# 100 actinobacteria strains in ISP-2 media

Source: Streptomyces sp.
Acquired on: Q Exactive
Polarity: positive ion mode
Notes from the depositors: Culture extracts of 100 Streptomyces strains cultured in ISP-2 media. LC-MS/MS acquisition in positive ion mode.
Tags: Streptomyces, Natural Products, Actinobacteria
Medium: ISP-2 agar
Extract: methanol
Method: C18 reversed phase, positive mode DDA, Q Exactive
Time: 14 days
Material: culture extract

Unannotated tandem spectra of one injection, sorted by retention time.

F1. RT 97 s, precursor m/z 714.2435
196.1083[1285]|287.0202[1164]|326.0672[1545]|327.0751[1806]|342.0625[3459]|
395.0891[3596]|412.0918[9999]|433.1047[1437]|511.1154[2286]|542.1577[3220]

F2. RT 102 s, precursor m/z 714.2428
196.1081[1415]|287.0201[1396]|326.0672[1494]|327.0752[2218]|342.0624[3510]|
395.0888[4150]|412.0917[9999]|433.1044[1631]|511.1151[2225]|542.1573[3108]

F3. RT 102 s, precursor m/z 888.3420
196.1082[1947]|326.0674[1719]|327.0755[2510]|342.0625[5073]|395.0891[3112]|
412.0918[9711]|468.1337[1710]|511.1160[2905]|542.1577[9999]|714.2429[4460]

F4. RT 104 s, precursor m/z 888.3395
326.0675[1618]|327.0757[2301]|342.0624[5410]|395.0889[2827]|412.0917[9389]|
433.1048[1688]|511.1153[3125]|542.1576[9999]|543.1606[1814]|714.2418[4145]

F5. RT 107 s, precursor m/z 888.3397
196.1083[1617]|327.0757[2113]|342.0625[5502]|395.0891[3322]|412.0919[9618]|
433.1053[1608]|451.1149[1416]|511.1161[2973]|542.1577[9999]|714.2431[3740]

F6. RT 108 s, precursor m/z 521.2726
127.0866[211]|129.1023[1688]|130.0653[372]|173.1077[448]|201.1024[9999]|
202.1057[729]|229.0975[5576]|230.1008[463]|349.1872[245]

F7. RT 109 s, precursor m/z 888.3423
196.1083[1653]|326.0679[1733]|327.0748[2121]|342.0624[5371]|395.0888[3606]|
412.0918[9999]|511.1157[2766]|542.1575[9340]|543.1610[1612]|714.2429[4157]

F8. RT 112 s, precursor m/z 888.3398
196.1081[2131]|326.0671[2110]|327.0752[2118]|342.0623[5600]|395.0894[3725]|
412.0917[9154]|433.1052[2739]|511.1154[2727]|542.1577[9999]|714.2432[4560]

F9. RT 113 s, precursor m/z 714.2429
196.1082[1501]|287.0201[1415]|326.0674[1468]|327.0752[2326]|342.0624[3515]|
395.0889[3989]|412.0918[9999]|433.1046[1727]|511.1152[2215]|542.1573[3198]

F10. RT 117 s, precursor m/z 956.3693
196.1081[2302]|326.0677[1817]|342.0623[5004]|395.0891[3125]|412.0915[8339]|
451.1139[1593]|511.1153[3440]|542.1577[9999]|543.1612[1493]|714.2426[4235]

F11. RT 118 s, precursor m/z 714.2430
196.1081[1411]|287.0201[1278]|326.0674[1251]|327.0751[2259]|342.0623[3596]|
395.0888[4182]|412.0917[9999]|433.1045[1631]|511.1151[2352]|542.1572[2883]

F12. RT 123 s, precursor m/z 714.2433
196.1082[1440]|287.0202[1219]|326.0674[1476]|327.0752[2235]|342.0625[3498]|
395.0891[4355]|412.0918[9999]|433.1048[1688]|511.1153[2517]|542.1576[3227]

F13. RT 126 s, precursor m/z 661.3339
112.0395[317]|130.0655[252]|173.1076[1021]|183.0919[217]|201.1025[9999]|
202.1060[580]|229.0975[7363]|230.1010[659]|373.1894[263]|489.2458[616]

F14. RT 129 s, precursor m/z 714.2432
196.1082[1836]|287.0202[1507]|326.0671[1395]|327.0753[2571]|342.0624[3940]|
395.0889[4572]|412.0917[9999]|433.1046[1589]|511.1149[2578]|542.1575[3420]

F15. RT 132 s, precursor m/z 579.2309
113.0710[292]|115.0867[9999]|131.0817[334]|177.0872[1734]|274.1399[3134]|
289.0708[3547]|290.0744[290]|291.0979[503]|291.1665[1271]|385.1397[344]

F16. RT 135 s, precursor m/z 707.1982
231.0766[9999]|232.0804[592]|256.0276[646]|276.0982[2058]|351.1126[2512]|
406.1734[379]|452.1783[1402]|503.1230[434]|531.1183[5263]|532.1226[754]

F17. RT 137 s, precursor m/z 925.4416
415.1943[300]|469.2041[579]|470.2082[318]|495.1841[351]|512.2103[1622]|
592.2379[309]|685.3636[276]|795.3273[335]|812.3518[965]|925.4380[9999]

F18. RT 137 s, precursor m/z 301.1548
116.0707[879]|143.0943[695]|174.0915[2668]|212.1435[2534]|222.1280[1078]|
239.1548[485]|240.1385[5029]|283.1080[9999]|284.1115[952]|301.1547[989]

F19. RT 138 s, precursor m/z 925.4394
397.1842[323]|415.1940[315]|440.2260[267]|469.2060[427]|495.1829[242]|
512.2099[1753]|795.3274[353]|812.3538[846]|813.3589[236]|925.4382[9999]

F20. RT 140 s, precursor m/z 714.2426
196.1082[1731]|287.0202[1254]|326.0674[1722]|327.0752[2458]|342.0625[4228]|
395.0891[4765]|412.0919[9999]|433.1046[1814]|511.1154[2612]|542.1577[3210]

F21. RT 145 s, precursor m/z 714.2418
196.1082[1638]|287.0202[1130]|326.0672[1299]|327.0754[2480]|342.0625[3188]|
395.0892[4226]|412.0919[9999]|433.1050[1506]|511.1155[2710]|542.1576[3130]

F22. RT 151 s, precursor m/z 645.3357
112.0394[317]|129.1023[433]|130.0652[237]|173.1075[2079]|201.1024[9999]|
202.1059[655]|229.0974[7953]|230.1009[565]|357.1926[536]

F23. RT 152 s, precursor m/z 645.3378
112.0394[251]|129.1024[446]|130.0653[244]|173.1075[2876]|201.1024[9999]|
202.1060[629]|229.0974[7616]|230.1013[602]|357.1926[751]|489.2474[334]

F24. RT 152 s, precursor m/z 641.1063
437.0307[1699]|438.0369[601]|465.0258[4824]|466.0335[9999]|467.0368[1205]|
505.0891[790]|506.0528[543]|506.0963[651]|507.0602[743]|641.1060[2171]

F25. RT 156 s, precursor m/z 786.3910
213.0872[2754]|215.1394[2086]|243.1342[5268]|302.1349[9999]|303.1386[741]|
372.1769[6796]|373.1802[619]|415.2198[777]|485.2601[748]|786.3815[788]

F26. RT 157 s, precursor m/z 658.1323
346.0358[973]|347.0434[672]|364.0467[875]|460.1154[1171]|480.0945[614]|
482.0523[1345]|504.1052[939]|505.0853[721]|522.1159[9999]|523.1185[1366]

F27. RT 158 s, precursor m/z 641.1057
437.0306[1703]|438.0385[538]|465.0256[4936]|466.0335[9999]|467.0366[1406]|
505.0887[630]|506.0525[517]|506.0967[621]|507.0596[640]|641.1058[2330]

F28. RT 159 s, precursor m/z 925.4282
225.1236[828]|240.0982[1390]|258.1086[826]|288.1193[3340]|298.1038[1105]|
315.1303[1261]|354.1662[1249]|482.2250[2242]|539.2465[9999]|540.2489[1429]

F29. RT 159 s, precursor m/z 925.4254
240.0981[1341]|258.1087[814]|288.1194[3405]|298.1037[1289]|315.1301[1086]|
354.1664[852]|482.2256[1692]|522.2177[661]|539.2465[9999]|540.2493[1081]

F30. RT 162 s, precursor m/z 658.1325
346.0362[981]|347.0435[727]|363.0629[493]|364.0468[1081]|480.0942[630]|
482.0525[1241]|504.1053[625]|505.0880[861]|522.1160[9999]|523.1186[1368]

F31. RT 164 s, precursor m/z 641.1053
129.1023[721]|437.0312[1627]|438.0381[596]|465.0259[4885]|466.0336[9999]|
467.0371[1482]|505.0881[768]|506.0961[818]|507.0598[669]|641.1062[2005]

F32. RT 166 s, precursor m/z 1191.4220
231.0766[428]|412.1143[2001]|469.2047[5473]|470.2078[409]|544.2034[414]|
570.1837[909]|587.2105[491]|604.2370[456]|605.2208[9999]|606.2236[1108]

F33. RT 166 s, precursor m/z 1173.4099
231.0766[2187]|232.1084[415]|276.0981[604]|412.1143[9999]|413.1173[582]|
434.1676[583]|526.1936[1948]|544.2044[1937]|570.1837[4523]|587.2102[1527]

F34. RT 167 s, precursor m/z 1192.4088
276.0981[278]|293.1246[305]|333.1883[276]|412.1142[584]|429.1408[396]|
447.1513[384]|469.2047[5766]|470.2076[493]|605.2208[9999]|606.2237[1232]

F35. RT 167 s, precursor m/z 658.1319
346.0362[959]|347.0437[806]|363.0630[497]|364.0469[926]|480.0945[636]|
482.0526[1064]|504.1056[520]|505.0887[840]|522.1161[9999]|523.1190[1289]

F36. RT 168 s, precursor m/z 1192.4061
276.0981[260]|293.1245[340]|333.1883[244]|412.1141[554]|429.1408[406]|
447.1512[398]|469.2046[5742]|470.2076[417]|605.2206[9999]|606.2235[1063]

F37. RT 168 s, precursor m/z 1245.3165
231.0767[540]|412.1149[808]|466.0344[677]|482.0522[1405]|504.1055[873]|
505.0892[1603]|522.1160[9999]|523.1187[660]|641.1052[1588]|658.1323[5195]

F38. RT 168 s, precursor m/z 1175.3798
231.0765[3525]|232.1082[859]|276.0980[1058]|384.1192[529]|412.1141[9999]|
413.1173[855]|452.1778[1045]|542.1883[928]|588.1941[4182]|589.1957[463]

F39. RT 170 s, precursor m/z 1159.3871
231.0768[3508]|232.1084[821]|276.0983[1075]|384.1196[537]|412.1145[9999]|
413.1178[863]|436.1832[903]|572.1996[3276]|573.2028[358]|588.1945[1262]

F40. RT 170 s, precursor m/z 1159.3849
231.0767[3274]|232.1083[775]|276.0982[954]|384.1195[479]|412.1144[9999]|
413.1176[727]|436.1831[851]|572.1995[3237]|573.2027[330]|588.1943[1261]

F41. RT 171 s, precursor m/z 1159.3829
231.0767[3227]|232.1083[774]|276.0982[997]|384.1196[485]|412.1144[9999]|
413.1177[684]|436.1830[860]|452.1781[326]|572.1995[3152]|588.1942[1151]

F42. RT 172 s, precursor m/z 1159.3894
231.0767[3549]|232.1084[781]|233.0927[355]|276.0981[904]|384.1195[591]|
412.1145[9999]|413.1178[814]|436.1832[767]|572.1996[3193]|588.1942[1202]

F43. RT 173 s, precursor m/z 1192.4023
231.0767[307]|293.1245[322]|412.1145[728]|429.1411[339]|447.1513[349]|
469.2048[5639]|470.2082[528]|604.2437[341]|605.2209[9999]|606.2241[1356]

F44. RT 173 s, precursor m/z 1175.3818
231.0767[3669]|232.1084[895]|276.0982[1003]|384.1194[495]|412.1145[9999]|
413.1176[1294]|452.1781[865]|542.1885[864]|588.1939[3576]|589.1951[444]

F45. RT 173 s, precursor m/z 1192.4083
231.0767[382]|276.0981[376]|412.1144[771]|429.1412[399]|447.1508[373]|
469.2048[5707]|470.2080[621]|604.2453[316]|605.2210[9999]|606.2238[1449]

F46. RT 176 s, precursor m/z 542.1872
129.1023[641]|231.0768[9999]|232.0802[758]|232.1084[1898]|233.0921[660]|
276.0983[1566]|384.1195[431]|406.1729[1079]|412.1144[4021]|413.1177[427]

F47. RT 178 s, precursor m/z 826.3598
187.0715[2470]|201.1235[4357]|229.1186[1505]|266.1503[1660]|300.1557[9999]|
312.1557[9013]|330.1664[1594]|399.2246[1750]|428.1437[1545]|429.2346[2707]

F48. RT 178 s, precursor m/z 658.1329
346.0365[964]|347.0438[727]|363.0630[522]|364.0470[956]|480.0933[576]|
482.0528[1025]|504.1057[537]|505.0884[787]|522.1160[9999]|523.1190[1285]

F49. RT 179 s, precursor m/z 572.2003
229.1549[992]|231.0767[9999]|232.0806[668]|232.1083[1723]|233.0926[441]|
276.0983[1824]|384.1198[535]|412.1142[4484]|413.1172[659]|436.1829[1321]

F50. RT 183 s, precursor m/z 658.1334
346.0360[748]|347.0437[760]|364.0468[914]|480.0931[476]|482.0526[1282]|
504.1065[709]|505.0886[1023]|522.1160[9999]|523.1192[1564]|658.1323[455]

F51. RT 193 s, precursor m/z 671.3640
213.0872[2389]|310.1037[881]|326.1714[878]|328.1143[9999]|329.1175[733]|
413.2035[2306]|441.1985[5175]|442.2018[732]|526.2880[590]|554.2829[1300]

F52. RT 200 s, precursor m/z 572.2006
216.1135[1373]|231.0768[9999]|232.0803[614]|276.0982[1416]|294.1089[417]|
368.1245[693]|396.1195[5424]|397.1227[762]|406.1726[601]|452.1780[1540]

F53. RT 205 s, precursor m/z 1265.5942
159.0654[173]|219.0868[210]|283.1405[243]|359.1726[253]|512.2107[1421]|
754.3911[205]|794.3444[211]|879.4325[217]|890.3985[167]|1265.5917[9999]

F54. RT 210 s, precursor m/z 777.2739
232.1084[2350]|233.0922[737]|420.1559[9999]|421.1593[1089]|465.1779[1273]|
595.2526[933]|601.1938[4292]|602.1976[796]|641.2573[1125]|777.2722[728]

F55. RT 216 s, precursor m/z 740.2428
231.0768[9999]|274.1400[1102]|276.0984[1512]|289.0709[1078]|294.1087[1808]|
316.1617[1023]|406.1727[2927]|452.1097[1082]|452.1780[3659]|564.1620[2453]

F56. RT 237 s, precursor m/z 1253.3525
429.1412[236]|469.2045[2549]|470.2082[278]|603.1302[320]|605.2209[2944]|
606.2241[405]|632.1111[502]|648.1418[1182]|649.1377[9999]|650.1400[1556]

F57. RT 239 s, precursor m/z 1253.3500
469.2046[2337]|470.2076[246]|603.1314[334]|605.2210[3056]|606.2256[360]|
632.1113[458]|647.1423[257]|648.1426[1023]|649.1378[9999]|650.1405[1299]

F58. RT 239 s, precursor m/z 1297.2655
586.1057[209]|603.1316[498]|614.1010[214]|621.1431[292]|632.1108[810]|
647.1451[343]|648.1423[1494]|649.1376[9999]|650.1398[1266]|651.1382[264]

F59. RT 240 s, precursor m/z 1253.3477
469.2047[2339]|470.2077[246]|603.1303[311]|605.2205[3083]|606.2238[351]|
632.1109[625]|647.1425[269]|648.1420[1228]|649.1377[9999]|650.1402[1272]

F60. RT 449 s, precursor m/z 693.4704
134.0965[5761]|247.1808[2063]|275.1756[5561]|309.1601[917]|388.2598[9999]|
389.2634[1377]|422.2442[2203]|473.3488[1289]|501.3441[4736]|502.3468[892]

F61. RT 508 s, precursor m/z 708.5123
439.2025[482]|495.2663[6982]|496.2697[1158]|551.3289[9999]|552.3318[1799]|
566.5232[298]|607.3917[7026]|608.3954[1489]|663.4550[1548]|664.4575[467]

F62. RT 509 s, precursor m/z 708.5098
123.0806[304]|439.2037[482]|495.2664[6489]|496.2707[922]|551.3288[9999]|
552.3317[1691]|607.3917[6562]|608.3954[1225]|663.4545[1822]|664.4547[450]

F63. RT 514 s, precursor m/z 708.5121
123.0805[220]|439.2035[701]|495.2664[6913]|496.2697[1113]|551.3290[9999]|
552.3324[2175]|607.3918[6943]|608.3951[1478]|663.4543[1980]|664.4576[330]

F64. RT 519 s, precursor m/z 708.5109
439.2046[314]|495.2663[6493]|496.2696[1166]|504.2118[244]|551.3288[9999]|
552.3317[1885]|607.3918[6547]|608.3939[1452]|663.4534[1860]|664.4576[436]

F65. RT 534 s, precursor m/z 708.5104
439.2038[624]|495.2664[7284]|496.2701[1257]|551.2863[485]|551.3289[9999]|
552.3328[1653]|607.3919[6293]|608.3936[1073]|663.4542[1658]|664.4569[431]

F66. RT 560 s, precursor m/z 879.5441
861.5340[4172]|862.5373[903]|879.5444[9999]

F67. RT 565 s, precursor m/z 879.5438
619.3825[170]|861.5340[4553]|862.5370[1007]|879.5444[9999]

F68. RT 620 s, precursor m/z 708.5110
439.2031[483]|495.2666[5986]|496.2703[994]|551.3290[9999]|552.3329[1867]|
607.3917[6044]|607.4410[278]|608.3954[1429]|663.4543[1553]|664.4564[414]

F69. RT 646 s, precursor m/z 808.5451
181.9956[9999]|226.9520[779]|317.2066[537]|331.2222[787]|465.2361[548]|
479.2513[510]|522.2941[456]|751.4867[2190]|752.4892[355]|808.5449[8622]
